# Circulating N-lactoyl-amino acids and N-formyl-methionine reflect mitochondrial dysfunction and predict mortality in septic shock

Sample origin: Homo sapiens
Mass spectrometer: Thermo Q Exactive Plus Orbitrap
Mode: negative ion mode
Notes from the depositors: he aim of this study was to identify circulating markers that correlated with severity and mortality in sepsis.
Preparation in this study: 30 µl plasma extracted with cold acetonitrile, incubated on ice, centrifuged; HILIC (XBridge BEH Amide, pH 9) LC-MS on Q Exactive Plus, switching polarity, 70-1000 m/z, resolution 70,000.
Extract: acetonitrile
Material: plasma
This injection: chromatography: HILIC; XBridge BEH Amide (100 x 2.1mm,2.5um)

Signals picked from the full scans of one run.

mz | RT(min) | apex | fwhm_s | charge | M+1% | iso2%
249.062 | 2.71 | 8.2e4 | 16 | - | - | -
165.019 | 2.71 | 6.3e4 | 27 | - | - | -
434.143 | 2.71 | 6.1e4 | 16 | - | - | -
295.807 | 2.71 | 5.6e4 | 34 | - | - | -
739.319 | 2.73 | 8.9e5 | 11 | 1 | 42 | 13
761.300 | 2.73 | 4.6e5 | 16 | 1 | 48 | -
197.022 | 2.73 | 3.6e5 | 15 | - | - | -
166.027 | 2.73 | 2.9e5 | 20 | - | - | -
723.324 | 2.73 | 1.6e5 | 11 | 1 | 49 | -
265.057 | 2.73 | 9.5e4 | 8 | - | - | -
234.081 | 2.73 | 7.3e4 | 23 | - | - | -
495.149 | 2.73 | 6.9e4 | 5 | - | - | -
183.016 | 2.73 | 5.3e4 | 15 | - | - | -
90.048 | 2.73 | 4.9e4 | 11 | - | - | -
221.034 | 2.73 | 4.9e4 | 7 | - | - | -
173.009 | 2.73 | 4.8e4 | 20 | - | - | -
148.983 | 2.73 | 4.7e4 | 22 | - | - | -
110.036 | 2.75 | 8.5e5 | 22 | 1 | 6 | -
96.970 | 2.75 | 2.2e5 | 10 | - | - | -
117.052 | 2.75 | 1.9e5 | 15 | - | - | -
167.066 | 2.75 | 1.8e5 | 19 | - | - | -
777.274 | 2.75 | 1.3e5 | 13 | - | - | -
174.023 | 2.75 | 1.1e5 | 9 | - | - | -
531.208 | 2.75 | 8.4e4 | 12 | - | - | -
203.042 | 2.75 | 7.9e4 | 7 | - | - | -
126.031 | 2.77 | 5.1e5 | 20 | - | - | -
257.078 | 2.77 | 5.1e5 | 13 | 1 | 12 | -
293.055 | 2.77 | 4.8e5 | 10 | 1 | 12 | 31
627.241 | 2.77 | 3.0e5 | 11 | 1 | 38 | -
128.035 | 2.77 | 2.1e5 | 36 | - | - | -
407.129 | 2.77 | 2.0e5 | 18 | - | - | -
479.153 | 2.77 | 1.5e5 | 17 | 1 | 26 | -
406.135 | 2.77 | 1.3e5 | 15 | - | - | -
482.163 | 2.77 | 1.0e5 | 14 | - | - | -
226.997 | 2.77 | 1.0e5 | 16 | - | - | -
258.992 | 2.77 | 1.0e5 | 11 | - | - | -
701.222 | 2.77 | 9.6e4 | 14 | 1 | 41 | -
469.081 | 2.77 | 8.8e4 | 21 | - | - | -
451.079 | 2.77 | 7.5e4 | 11 | - | - | -
449.080 | 2.77 | 7.4e4 | 12 | - | - | -
349.243 | 2.77 | 6.2e4 | 16 | - | - | -
177.051 | 2.77 | 6.0e4 | 20 | - | - | -
389.138 | 2.77 | 5.7e4 | 11 | - | - | -
215.991 | 2.77 | 4.7e4 | 14 | - | - | -
554.199 | 2.79 | 6.7e5 | 12 | 1 | 28 | -
197.007 | 2.79 | 4.2e5 | 17 | 1 | 8 | -
165.092 | 2.79 | 3.0e5 | 23 | - | - | -
442.122 | 2.79 | 2.1e5 | 10 | 1 | 16 | -
229.002 | 2.79 | 1.8e5 | 22 | - | - | -
141.044 | 2.79 | 7.5e4 | 10 | - | - | -
538.204 | 2.79 | 7.5e4 | 11 | - | - | -
317.099 | 2.79 | 7.4e4 | 10 | - | - | -
221.999 | 2.79 | 7.4e4 | 18 | - | - | -
345.094 | 2.79 | 5.5e4 | 11 | - | - | -
143.108 | 2.81 | 6.7e5 | 24 | 1 | 11 | -
127.001 | 2.81 | 1.8e5 | 28 | - | - | -
163.061 | 2.81 | 1.2e5 | 12 | - | - | -
210.088 | 2.81 | 1.1e5 | 11 | - | - | -
320.074 | 2.81 | 9.2e4 | 7 | - | - | -
199.038 | 2.81 | 9.1e4 | 11 | - | - | -
346.089 | 2.81 | 7.5e4 | 6 | - | - | -
196.048 | 2.83 | 6.4e5 | 12 | 1 | 15 | -
432.151 | 2.83 | 4.5e5 | 21 | 1 | 25 | -
200.017 | 2.83 | 4.1e5 | 16 | - | - | -
566.210 | 2.83 | 2.5e5 | 11 | 1 | 26 | -
369.081 | 2.83 | 2.4e5 | 19 | - | - | -
172.022 | 2.83 | 1.5e5 | 26 | - | - | -
117.059 | 2.83 | 1.5e5 | 26 | - | - | -
153.042 | 2.83 | 9.1e4 | 11 | - | - | -
247.032 | 2.83 | 5.3e4 | 20 | - | - | -
529.240 | 2.83 | 5.0e4 | 9 | - | - | -
159.077 | 2.85 | 7.0e5 | 11 | 1 | 6 | -
169.012 | 2.85 | 2.9e5 | 25 | - | - | -
195.054 | 2.85 | 1.6e5 | 12 | - | - | -
203.027 | 2.85 | 1.2e5 | 16 | - | - | -
219.099 | 2.85 | 1.1e5 | 11 | - | - | -
283.962 | 2.85 | 7.1e4 | 21 | - | - | -
227.054 | 2.85 | 6.5e4 | 16 | - | - | -
242.985 | 2.85 | 5.7e4 | 34 | - | - | -
381.091 | 2.87 | 1.0e5 | 10 | - | - | -
130.011 | 2.87 | 8.7e4 | 21 | - | - | -
117.013 | 2.87 | 7.9e4 | 15 | - | - | -
218.989 | 2.87 | 7.5e4 | 18 | - | - | -
548.214 | 2.87 | 6.4e4 | 16 | - | - | -
87.037 | 2.87 | 6.1e4 | 6 | - | - | -
454.133 | 2.87 | 5.7e4 | 21 | - | - | -
144.967 | 2.87 | 5.6e4 | 16 | - | - | -
223.082 | 2.87 | 5.6e4 | 12 | - | - | -
300.040 | 2.89 | 3.3e5 | 42 | - | - | -
388.075 | 2.89 | 8.5e4 | 11 | - | - | -
288.049 | 2.89 | 5.4e4 | 14 | - | - | -
86.970 | 2.91 | 9.9e4 | 22 | - | - | -
169.062 | 2.91 | 7.3e4 | 15 | - | - | -
199.059 | 2.91 | 7.1e4 | 17 | - | - | -
117.052 | 2.96 | 1.6e5 | 10 | - | - | -
209.103 | 2.96 | 1.5e5 | 11 | - | - | -
262.039 | 2.96 | 1.5e5 | 12 | - | - | -
157.051 | 2.96 | 7.8e4 | 19 | - | - | -
369.105 | 2.96 | 5.6e4 | 7 | - | - | -
83.025 | 2.98 | 1.1e6 | 51 | 1 | 4 | -
151.061 | 2.98 | 8.9e5 | 10 | 1 | 6 | -
149.082 | 2.98 | 8.1e5 | 10 | 1 | 8 | -
131.071 | 2.98 | 7.9e5 | 23 | 1 | 7 | -
133.051 | 2.98 | 5.5e5 | 23 | 1 | 8 | -
152.047 | 2.98 | 7.6e4 | 14 | - | - | -
465.144 | 2.98 | 6.4e4 | 17 | - | - | -
346.082 | 2.98 | 5.4e4 | 10 | - | - | -
120.012 | 2.98 | 5.0e4 | 14 | - | - | -
284.089 | 3.00 | 8.3e5 | 11 | 1 | 12 | -
112.986 | 3.00 | 1.1e5 | 52 | - | - | -
91.040 | 3.00 | 7.7e4 | 10 | - | - | -
654.252 | 3.00 | 7.2e4 | 10 | - | - | -
123.056 | 3.00 | 5.0e4 | 26 | - | - | -
149.047 | 3.02 | 4.5e5 | 11 | 1 | 7 | -
561.183 | 3.02 | 3.6e5 | 16 | 1 | 24 | -
341.110 | 3.02 | 3.5e5 | 10 | 1 | 17 | -
216.034 | 3.02 | 1.7e5 | 15 | - | - | -
281.089 | 3.02 | 9.7e4 | 11 | - | - | -
651.253 | 3.02 | 7.7e4 | 11 | - | - | -
364.087 | 3.02 | 7.5e4 | 22 | - | - | -
694.263 | 3.02 | 6.9e4 | 11 | 1 | 59 | -
387.096 | 3.02 | 6.4e4 | 12 | - | - | -
129.014 | 3.02 | 6.3e4 | 11 | - | - | -
366.092 | 3.02 | 5.6e4 | 9 | - | - | -
179.038 | 3.04 | 1.9e5 | 63 | - | - | -
207.087 | 3.04 | 6.1e4 | 15 | - | - | -
199.170 | 3.04 | 5.7e4 | 29 | - | - | -
363.094 | 3.04 | 4.6e4 | 14 | - | - | -
177.040 | 3.06 | 3.2e5 | 12 | - | - | -
124.002 | 3.06 | 2.1e5 | 31 | - | - | -
213.002 | 3.06 | 1.1e5 | 11 | - | - | -
583.165 | 3.06 | 1.0e5 | 12 | - | - | -
181.009 | 3.06 | 5.2e4 | 20 | - | - | -
234.976 | 3.06 | 4.7e4 | 27 | - | - | -
253.131 | 3.08 | 1.2e5 | 9 | - | - | -
106.041 | 3.08 | 8.4e4 | 36 | - | - | -
135.012 | 3.08 | 5.2e4 | 7 | - | - | -
141.092 | 3.10 | 5.8e5 | 12 | 1 | 10 | -
91.030 | 3.10 | 2.9e5 | 36 | - | - | -
157.013 | 3.10 | 2.4e5 | 4 | - | - | -
405.029 | 3.10 | 1.5e5 | 10 | - | - | -
179.046 | 3.10 | 9.5e4 | 13 | - | - | -
275.997 | 3.10 | 6.6e4 | 12 | - | - | -
153.067 | 3.10 | 4.9e4 | 10 | - | - | -
591.194 | 3.10 | 4.6e4 | 17 | - | - | -
192.990 | 3.12 | 2.1e5 | 5 | - | - | -
159.103 | 3.12 | 1.5e5 | 19 | - | - | -
306.058 | 3.12 | 1.1e5 | 10 | - | - | -
114.936 | 3.12 | 8.8e4 | 13 | - | - | -
428.105 | 3.12 | 8.0e4 | 5 | - | - | -
344.208 | 3.12 | 6.6e4 | 9 | - | - | -
236.010 | 3.12 | 5.7e4 | 19 | - | - | -
85.030 | 3.14 | 1.1e6 | 16 | - | - | -
383.047 | 3.14 | 5.7e5 | 8 | 1 | 11 | -
435.089 | 3.14 | 4.9e5 | 5 | - | - | -
560.154 | 3.14 | 4.1e5 | 7 | 1 | 24 | -
427.114 | 3.14 | 3.5e5 | 6 | - | - | -
135.066 | 3.14 | 2.7e5 | 10 | - | - | -
303.084 | 3.14 | 1.2e5 | 10 | - | - | -
429.111 | 3.14 | 1.1e5 | 6 | - | - | -
112.040 | 3.14 | 1.0e5 | 13 | - | - | -
382.059 | 3.14 | 9.8e4 | 5 | - | - | -
738.291 | 3.14 | 9.4e4 | 6 | - | - | -
248.979 | 3.14 | 9.2e4 | 5 | - | - | -
547.185 | 3.14 | 6.8e4 | 22 | - | - | -
335.079 | 3.14 | 6.3e4 | 5 | - | - | -
426.085 | 3.16 | 5.3e5 | 9 | 1 | 23 | 34
195.087 | 3.16 | 2.3e5 | 10 | - | - | -
613.225 | 3.16 | 1.9e5 | 6 | 1 | 31 | -
174.978 | 3.16 | 1.1e5 | 5 | - | - | -
278.989 | 3.16 | 9.5e4 | 8 | - | - | -
119.947 | 3.16 | 7.4e4 | 5 | - | - | -
421.093 | 3.16 | 7.4e4 | 6 | - | - | -
190.072 | 3.16 | 6.5e4 | 7 | - | - | -
504.165 | 3.18 | 3.5e5 | 7 | 1 | 19 | -
202.072 | 3.18 | 2.3e5 | 11 | - | - | -
339.050 | 3.18 | 2.1e5 | 6 | - | - | -
465.100 | 3.18 | 1.4e5 | 5 | - | - | -
158.871 | 3.18 | 9.3e4 | 14 | - | - | -
460.139 | 3.18 | 8.1e4 | 5 | - | - | -
320.066 | 3.18 | 7.5e4 | 8 | - | - | -
286.925 | 3.20 | 1.0e6 | 8 | 1 | 6 | 105
144.045 | 3.20 | 6.4e5 | 4 | - | - | -
612.196 | 3.20 | 5.6e5 | 7 | 1 | 25 | -
147.030 | 3.20 | 5.6e5 | 13 | - | - | -
367.036 | 3.20 | 5.3e5 | 6 | 1 | 15 | 57
213.017 | 3.20 | 4.6e5 | 14 | - | - | -
250.949 | 3.20 | 3.6e5 | 7 | - | - | -
290.919 | 3.20 | 3.4e5 | 8 | - | - | -
252.946 | 3.20 | 2.4e5 | 8 | - | - | -
590.164 | 3.20 | 2.2e5 | 7 | - | - | -
196.976 | 3.20 | 2.1e5 | 13 | - | - | -
92.026 | 3.20 | 2.1e5 | 14 | - | - | -
337.041 | 3.20 | 2.0e5 | 12 | - | - | -
227.104 | 3.20 | 1.8e5 | 30 | - | - | -
317.066 | 3.20 | 1.7e5 | 8 | - | - | -
215.015 | 3.20 | 1.7e5 | 15 | - | - | -
136.028 | 3.20 | 1.5e5 | 9 | - | - | -
262.039 | 3.20 | 1.3e5 | 10 | - | - | -
568.171 | 3.20 | 1.3e5 | 6 | - | - | -
